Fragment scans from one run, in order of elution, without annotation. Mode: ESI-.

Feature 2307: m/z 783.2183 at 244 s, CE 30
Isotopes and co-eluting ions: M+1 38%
{"mass_to_charge": [163.0760, 267.0911, 267.1804, 267.1980, 268.1833, 515.1182], "int": [2, 100, 2, 2, 1, 2]}

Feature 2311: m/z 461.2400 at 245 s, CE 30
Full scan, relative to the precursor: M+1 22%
{"mass_to_charge": [137.0237], "int": [100]}

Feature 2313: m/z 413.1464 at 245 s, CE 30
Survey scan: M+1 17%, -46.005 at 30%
{"mass_to_charge": [241.0008, 256.9973], "int": [100, 74]}

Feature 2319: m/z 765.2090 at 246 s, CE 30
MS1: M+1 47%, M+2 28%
{"mass_to_charge": [133.0374, 166.1489, 179.0346, 191.0539, 266.9259, 266.9452, 266.9678, 267.0932, 267.1569, 267.1792, 267.2199, 267.3077, 267.3263, 267.7079, 267.8983, 268.0692, 268.1134, 268.1787, 353.0853, 523.2213, 685.2551, 765.2074], "int": [2, 4, 4, 5, 3, 2, 4, 100, 3, 4, 3, 4, 4, 3, 3, 5, 3, 2, 3, 8, 4, 27]}

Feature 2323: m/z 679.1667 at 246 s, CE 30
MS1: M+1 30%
{"mass_to_charge": [135.0447, 161.0238, 173.0451, 177.0157, 177.0232, 179.0350, 191.0553, 311.0555, 335.0750, 343.0809, 353.0882, 354.0916, 355.0937, 485.1067, 515.1272, 516.1200, 517.1356, 517.2699, 635.2736], "int": [12, 8, 21, 5, 4, 51, 14, 12, 7, 40, 27, 21, 27, 9, 5, 15, 100, 5, 25]}

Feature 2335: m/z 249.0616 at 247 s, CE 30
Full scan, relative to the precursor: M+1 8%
{"mass_to_charge": [192.6653], "int": [100]}

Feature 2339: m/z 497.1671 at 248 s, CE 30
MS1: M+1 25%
{"mass_to_charge": [133.0285, 134.0333, 135.0447, 141.0005, 161.0243, 161.1120, 168.9814, 177.0399, 179.0334, 213.0085, 249.1335, 256.9977, 373.2426, 417.2412, 453.1807, 453.7317, 454.2025], "int": [11, 3, 6, 1, 100, 3, 2, 11, 11, 2, 2, 14, 1, 5, 15, 2, 1]}

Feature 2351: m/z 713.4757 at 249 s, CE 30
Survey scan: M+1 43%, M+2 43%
{"mass_to_charge": [677.4977, 713.4757], "int": [8, 100]}

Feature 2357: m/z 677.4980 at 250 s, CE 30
{"mass_to_charge": [191.0561, 225.1592, 353.0868, 451.3266, 515.1217, 677.4979], "int": [4, 3, 15, 11, 11, 100]}

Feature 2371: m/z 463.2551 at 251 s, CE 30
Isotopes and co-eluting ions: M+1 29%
{"mass_to_charge": [158.5490], "int": [100]}

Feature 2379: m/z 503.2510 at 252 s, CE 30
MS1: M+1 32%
{"mass_to_charge": [113.0258], "int": [100]}

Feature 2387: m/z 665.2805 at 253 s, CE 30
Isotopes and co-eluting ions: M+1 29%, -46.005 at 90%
{"mass_to_charge": [133.0287, 135.0428, 161.0237, 162.0267, 179.0353, 376.2618, 503.2504, 619.2720, 621.2833, 665.2856], "int": [6, 7, 100, 14, 21, 3, 9, 8, 62, 65]}

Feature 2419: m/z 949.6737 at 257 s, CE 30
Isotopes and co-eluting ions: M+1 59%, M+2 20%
{"mass_to_charge": [903.4725, 903.6668, 903.8358, 903.8547, 903.8808, 904.4609, 904.5535, 949.6746], "int": [1, 100, 1, 1, 3, 2, 3, 16]}

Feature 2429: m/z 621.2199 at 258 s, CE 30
{"mass_to_charge": [132.0187, 133.0274, 135.0452, 161.0242, 161.1180, 161.8473, 162.0275, 179.0350, 373.2619, 535.2168, 535.2471, 577.2325, 577.2659, 577.3776, 577.4017], "int": [2, 4, 5, 100, 1, 1, 6, 11, 3, 3, 2, 47, 81, 1, 4]}

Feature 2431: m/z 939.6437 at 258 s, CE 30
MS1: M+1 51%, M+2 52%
{"mass_to_charge": [903.6628, 939.6436], "int": [2, 100]}

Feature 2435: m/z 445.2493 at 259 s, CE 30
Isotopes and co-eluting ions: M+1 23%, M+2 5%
{"mass_to_charge": [115.0038, 210.1500, 211.1323, 212.1405, 330.2372], "int": [53, 35, 29, 22, 100]}

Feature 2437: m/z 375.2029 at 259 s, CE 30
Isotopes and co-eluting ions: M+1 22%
{"mass_to_charge": [195.1369, 375.2018], "int": [98, 100]}

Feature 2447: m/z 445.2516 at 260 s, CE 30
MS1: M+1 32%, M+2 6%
{"mass_to_charge": [210.1494], "int": [100]}

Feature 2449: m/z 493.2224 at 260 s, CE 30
{"mass_to_charge": [101.0239, 131.0336, 135.0445, 161.0241, 179.0351, 315.1817, 447.2220], "int": [7, 7, 8, 100, 9, 7, 6]}

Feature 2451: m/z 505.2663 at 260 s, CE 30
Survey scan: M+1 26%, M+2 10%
{"mass_to_charge": [161.0451], "int": [100]}

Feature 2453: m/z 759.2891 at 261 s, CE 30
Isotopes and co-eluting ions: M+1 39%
{"mass_to_charge": [285.1221, 369.1588, 456.1941, 516.2137, 545.1844, 546.1886, 547.2334, 560.2055, 565.2521, 591.2270, 592.2304, 607.2569, 623.2527, 639.2818, 651.2501, 683.2735, 715.3010], "int": [11, 5, 10, 18, 6, 33, 9, 56, 8, 10, 38, 40, 9, 35, 16, 100, 26]}

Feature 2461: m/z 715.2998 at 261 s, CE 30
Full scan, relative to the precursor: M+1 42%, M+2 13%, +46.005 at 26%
{"mass_to_charge": [193.0511, 287.1380, 297.0981, 456.2012, 516.2161, 545.1797, 546.1934, 560.2070, 591.2243, 592.2260, 607.2552, 639.2853, 651.2430, 683.2740, 715.2988], "int": [41, 10, 15, 11, 26, 18, 47, 64, 12, 35, 73, 49, 28, 100, 20]}

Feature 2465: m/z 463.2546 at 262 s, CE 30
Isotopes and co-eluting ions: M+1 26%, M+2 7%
{"mass_to_charge": [300.0241], "int": [100]}

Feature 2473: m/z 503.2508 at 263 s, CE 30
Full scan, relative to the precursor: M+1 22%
{"mass_to_charge": [165.1288], "int": [100]}

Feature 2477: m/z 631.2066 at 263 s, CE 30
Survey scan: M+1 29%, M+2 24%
{"mass_to_charge": [161.0241, 173.0452, 215.1641, 295.1232, 389.2199, 451.1634, 469.1742, 587.2518, 613.1917, 631.2043], "int": [17, 59, 12, 23, 100, 22, 48, 12, 14, 66]}

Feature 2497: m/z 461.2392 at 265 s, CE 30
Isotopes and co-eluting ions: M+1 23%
{"mass_to_charge": [253.1792], "int": [100]}

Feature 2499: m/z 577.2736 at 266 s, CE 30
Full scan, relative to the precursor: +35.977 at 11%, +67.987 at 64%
{"mass_to_charge": [133.0307, 161.0240, 179.0367, 531.2755, 577.2664], "int": [16, 100, 9, 10, 92]}

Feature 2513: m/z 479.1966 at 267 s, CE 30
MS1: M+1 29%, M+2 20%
{"mass_to_charge": [177.0416, 256.9977, 479.1982], "int": [23, 36, 100]}

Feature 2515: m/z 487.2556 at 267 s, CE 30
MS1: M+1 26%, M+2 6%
{"mass_to_charge": [161.0237], "int": [100]}

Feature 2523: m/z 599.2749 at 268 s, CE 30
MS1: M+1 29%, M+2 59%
{"mass_to_charge": [599.2734], "int": [100]}

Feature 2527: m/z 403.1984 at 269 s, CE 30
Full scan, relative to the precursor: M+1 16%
{"mass_to_charge": [193.0514], "int": [100]}

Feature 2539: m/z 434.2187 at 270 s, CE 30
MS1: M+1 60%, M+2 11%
{"mass_to_charge": [147.0466, 163.9314, 164.0712, 206.0831, 209.1198, 225.1842, 266.9465], "int": [39, 7, 100, 54, 12, 14, 8]}

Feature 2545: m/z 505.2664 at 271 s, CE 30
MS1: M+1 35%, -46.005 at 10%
{"mass_to_charge": [161.0236], "int": [100]}

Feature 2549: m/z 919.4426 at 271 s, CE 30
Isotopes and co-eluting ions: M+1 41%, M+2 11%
{"mass_to_charge": [560.3999, 919.4439], "int": [3, 100]}

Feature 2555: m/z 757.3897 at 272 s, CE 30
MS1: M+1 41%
{"mass_to_charge": [161.0446, 431.2639, 593.3209, 739.3821, 757.3859], "int": [6, 6, 13, 8, 100]}

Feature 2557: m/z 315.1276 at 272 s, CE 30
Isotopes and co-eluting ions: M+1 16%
{"mass_to_charge": [151.0072, 315.1272], "int": [28, 100]}

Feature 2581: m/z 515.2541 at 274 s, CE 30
{"mass_to_charge": [134.0388, 135.0450, 155.0349, 161.0244, 173.0450, 179.0347, 191.0560, 191.1351, 191.1456, 191.1595, 335.0783, 353.0891], "int": [1, 19, 2, 5, 33, 67, 100, 1, 2, 1, 3, 24]}

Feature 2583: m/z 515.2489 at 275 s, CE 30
{"mass_to_charge": [111.0446, 133.0305, 135.0450, 137.0235, 155.0351, 161.0234, 173.0455, 179.0350, 179.1153, 179.1266, 179.2303, 191.0558, 191.1307, 191.1540, 335.0787, 353.0878, 455.2747], "int": [1, 2, 21, 2, 3, 8, 43, 81, 1, 1, 1, 100, 2, 4, 3, 25, 1]}

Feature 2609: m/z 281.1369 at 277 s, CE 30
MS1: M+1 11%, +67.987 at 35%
{"mass_to_charge": [183.1369, 210.3176, 213.1497], "int": [87, 33, 100]}

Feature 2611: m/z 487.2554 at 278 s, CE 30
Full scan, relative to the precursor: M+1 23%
{"mass_to_charge": [161.0249, 163.3720], "int": [100, 62]}

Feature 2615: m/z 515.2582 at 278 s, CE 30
{"mass_to_charge": [135.0188, 135.0450, 155.0351, 161.0238, 173.0456, 179.0344, 179.1057, 191.0561, 191.1373, 335.0770, 353.0876], "int": [1, 18, 3, 6, 41, 79, 1, 100, 1, 5, 28]}

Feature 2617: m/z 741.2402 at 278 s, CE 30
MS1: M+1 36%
{"mass_to_charge": [164.9555, 229.0133, 339.0510], "int": [12, 27, 100]}

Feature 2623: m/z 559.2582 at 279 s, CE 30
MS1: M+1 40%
{"mass_to_charge": [161.0239, 559.2559], "int": [100, 65]}

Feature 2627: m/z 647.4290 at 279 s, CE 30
{"mass_to_charge": [133.0298, 135.0451, 161.0242, 161.1028, 179.0347, 381.0836, 561.2726, 603.2821, 603.3923, 603.4371, 604.5237], "int": [2, 4, 50, 1, 9, 2, 7, 100, 2, 5, 1]}

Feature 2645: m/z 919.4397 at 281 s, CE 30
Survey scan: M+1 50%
{"mass_to_charge": [919.4426, 919.6180], "int": [100, 4]}

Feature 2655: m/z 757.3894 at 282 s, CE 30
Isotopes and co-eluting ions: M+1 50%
{"mass_to_charge": [739.3760, 757.3883], "int": [6, 100]}

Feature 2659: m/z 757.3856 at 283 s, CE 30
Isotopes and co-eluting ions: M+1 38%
{"mass_to_charge": [551.3109, 697.3674, 757.3884], "int": [8, 5, 100]}

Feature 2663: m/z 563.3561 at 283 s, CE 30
{"mass_to_charge": [133.0292, 134.0369, 135.0449, 159.0449, 161.0240, 161.0958, 161.1086, 179.0346, 321.0614, 381.0845, 477.2138, 519.2241], "int": [7, 1, 6, 1, 100, 3, 2, 16, 2, 3, 5, 40]}

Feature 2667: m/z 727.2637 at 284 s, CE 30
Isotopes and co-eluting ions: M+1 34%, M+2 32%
{"mass_to_charge": [285.1267, 547.2351, 591.2259, 607.2581, 651.2452], "int": [41, 30, 20, 100, 96]}

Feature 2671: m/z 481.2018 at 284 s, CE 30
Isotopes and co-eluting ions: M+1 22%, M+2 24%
{"mass_to_charge": [203.0828, 272.1867, 401.2458, 481.2014], "int": [62, 45, 100, 61]}

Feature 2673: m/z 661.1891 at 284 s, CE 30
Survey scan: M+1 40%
{"mass_to_charge": [133.0288, 161.0244, 179.0353, 519.2271, 530.4530, 603.2855, 617.2624], "int": [8, 44, 9, 100, 5, 14, 16]}

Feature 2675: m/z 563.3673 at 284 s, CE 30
{"mass_to_charge": [133.0291, 134.0367, 135.0444, 161.0242, 161.0988, 161.1192, 179.0347, 321.0622, 381.0836, 477.2142, 519.2244, 519.3773], "int": [6, 1, 6, 100, 3, 1, 17, 2, 3, 4, 39, 1]}

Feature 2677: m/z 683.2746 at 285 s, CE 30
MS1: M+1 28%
{"mass_to_charge": [201.0125, 519.2225, 607.2615, 651.2456], "int": [21, 50, 86, 100]}

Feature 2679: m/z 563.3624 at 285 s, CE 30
{"mass_to_charge": [133.0294, 135.0449, 161.0241, 161.1007, 161.1089, 179.0349, 203.0370, 321.0612, 381.0818, 477.2131, 519.2244, 519.3771], "int": [7, 6, 100, 3, 2, 17, 1, 2, 2, 5, 37, 2]}

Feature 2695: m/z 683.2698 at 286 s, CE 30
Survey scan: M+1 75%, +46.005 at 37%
{"mass_to_charge": [285.1272, 519.2147, 519.2264, 607.2563, 683.2741], "int": [37, 14, 14, 100, 14]}

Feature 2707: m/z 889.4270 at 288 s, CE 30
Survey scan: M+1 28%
{"mass_to_charge": [889.4304], "int": [100]}

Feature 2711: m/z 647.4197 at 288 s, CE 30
{"mass_to_charge": [133.0300, 135.0450, 161.0243, 161.0901, 161.1071, 179.0344, 321.0622, 381.0822, 561.2693, 603.2820, 603.4152, 603.4298, 603.4534, 603.6908, 604.3895], "int": [3, 4, 61, 2, 1, 12, 2, 3, 7, 100, 3, 1, 3, 1, 1]}

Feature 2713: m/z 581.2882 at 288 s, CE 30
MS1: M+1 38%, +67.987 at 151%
{"mass_to_charge": [141.0005, 164.0725, 206.0823, 374.2008, 395.3788, 408.4123, 581.2876], "int": [6, 59, 67, 26, 14, 7, 100]}

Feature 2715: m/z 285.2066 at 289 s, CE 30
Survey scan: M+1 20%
{"mass_to_charge": [285.2066], "int": [100]}

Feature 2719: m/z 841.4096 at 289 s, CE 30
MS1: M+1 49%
{"mass_to_charge": [464.6219, 841.4124], "int": [4, 100]}

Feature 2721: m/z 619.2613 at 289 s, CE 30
{"mass_to_charge": [161.0239, 173.0459, 575.2538], "int": [52, 100, 67]}

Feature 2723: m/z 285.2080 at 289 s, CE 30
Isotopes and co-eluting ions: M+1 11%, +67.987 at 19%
{"mass_to_charge": [173.3564, 285.2077], "int": [45, 100]}

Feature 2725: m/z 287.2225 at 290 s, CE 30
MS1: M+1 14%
{"mass_to_charge": [165.5592, 287.2225], "int": [17, 100]}

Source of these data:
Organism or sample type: Ipomoea batatas
Mass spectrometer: Shimadzu LCMS-9030
This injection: extract: 80% methanol; method: reversed-phase C18, negative mode, Shimadzu LCMS-9030 qTOF; strain: Jane; material: leaves; sample source: leaves Biological Replication; number: 1
Study: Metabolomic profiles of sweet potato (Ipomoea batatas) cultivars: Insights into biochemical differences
